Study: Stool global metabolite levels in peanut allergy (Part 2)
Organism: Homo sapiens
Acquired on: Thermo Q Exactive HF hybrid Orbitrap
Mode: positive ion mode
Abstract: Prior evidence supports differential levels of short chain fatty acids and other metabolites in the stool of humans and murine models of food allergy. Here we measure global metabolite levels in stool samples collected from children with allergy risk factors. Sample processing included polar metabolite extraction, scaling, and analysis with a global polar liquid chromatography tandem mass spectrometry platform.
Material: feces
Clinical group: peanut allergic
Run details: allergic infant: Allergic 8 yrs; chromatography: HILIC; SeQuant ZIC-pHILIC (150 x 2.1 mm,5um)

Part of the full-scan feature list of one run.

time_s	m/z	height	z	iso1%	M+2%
382	292.119	1.7e5	-	-	-
382	217.155	1.5e5	-	-	-
382	461.213	1.5e5	-	-	-
382	225.088	1.4e5	-	-	-
384	260.161	8.5e5	1	12	-
384	169.097	6.1e5	-	-	-
384	192.087	3.0e5	-	-	-
384	264.133	2.0e5	-	-	-
384	290.169	1.9e5	-	-	-
384	292.116	1.5e5	-	-	-
385	216.124	7.4e5	-	-	-
385	637.286	4.5e5	-	-	-
385	195.113	4.3e5	-	-	-
385	279.133	4.2e5	-	-	-
385	232.154	3.3e5	-	-	-
385	281.150	3.2e5	-	-	-
385	154.050	2.9e5	-	-	-
385	226.071	2.2e5	-	-	-
385	248.165	2.1e5	-	-	-
385	124.040	2.0e5	-	-	-
385	215.092	1.9e5	-	-	-
385	232.082	1.8e5	-	-	-
385	267.121	1.7e5	-	-	-
385	212.140	1.5e5	-	-	-
385	137.059	1.5e5	-	-	-
385	289.119	1.4e5	-	-	-
387	184.061	7.7e5	-	-	-
387	245.096	7.1e5	1	29	-
387	114.055	5.0e5	-	-	-
387	229.041	4.4e5	-	-	-
387	241.155	4.2e5	-	-	-
387	171.150	3.7e5	-	-	-
387	255.135	2.7e5	-	-	-
387	240.097	2.4e5	-	-	-
387	248.114	2.0e5	-	-	-
387	208.061	1.9e5	-	-	-
387	126.067	1.8e5	-	-	-
387	185.129	1.7e5	-	-	-
387	189.168	1.7e5	-	-	-
388	214.091	3.1e5	-	-	-
388	260.093	2.5e5	-	-	-
388	199.072	2.3e5	-	-	-
388	234.098	2.0e5	-	-	-
388	146.061	1.9e5	-	-	-
388	165.055	1.7e5	-	-	-
388	302.161	1.7e5	-	-	-
389	223.108	3.0e5	-	-	-
389	226.072	2.9e5	-	-	-
389	130.087	1.7e5	-	-	-
389	137.059	1.4e5	-	-	-
391	231.084	6.6e5	-	-	-
391	246.146	4.2e5	-	-	-
391	196.061	3.0e5	-	-	-
391	237.086	2.5e5	-	-	-
391	230.150	2.0e5	-	-	-
391	238.119	1.9e5	-	-	-
391	638.289	1.8e5	-	-	-
391	193.098	1.6e5	-	-	-
391	233.114	1.6e5	-	-	-
392	226.128	8.1e5	-	-	-
392	198.113	4.8e5	-	-	-
392	173.081	3.5e5	-	-	-
392	195.113	3.4e5	-	-	-
392	264.097	3.0e5	-	-	-
392	114.056	2.8e5	-	-	-
392	231.171	2.6e5	-	-	-
392	231.135	2.6e5	-	-	-
392	164.071	2.6e5	-	-	-
392	149.093	2.5e5	-	-	-
392	240.099	2.5e5	-	-	-
392	258.146	2.3e5	-	-	-
392	168.102	2.3e5	-	-	-
392	237.088	1.8e5	-	-	-
392	234.097	1.8e5	-	-	-
392	260.091	1.8e5	-	-	-
392	253.092	1.7e5	-	-	-
393	192.066	6.1e5	-	-	-
393	264.099	3.6e5	-	-	-
393	282.099	3.5e5	-	-	-
393	177.132	2.6e5	-	-	-
393	81.034	2.2e5	-	-	-
393	255.146	2.1e5	-	-	-
393	228.087	2.1e5	-	-	-
393	216.107	2.0e5	-	-	-
393	245.121	1.6e5	-	-	-
393	206.093	1.6e5	-	-	-
393	288.145	1.4e5	-	-	-
393	210.077	1.4e5	-	-	-
395	90.056	6.3e5	-	-	-
395	255.144	2.3e5	-	-	-
395	251.176	1.7e5	-	-	-
395	258.144	1.7e5	-	-	-
395	181.108	1.6e5	-	-	-
395	461.237	1.5e5	-	-	-
396	224.129	3.0e5	-	-	-
396	158.118	2.3e5	-	-	-
396	239.113	1.6e5	-	-	-
396	325.177	1.5e5	-	-	-
398	234.134	8.2e5	-	-	-
398	637.288	5.2e5	1	42	-
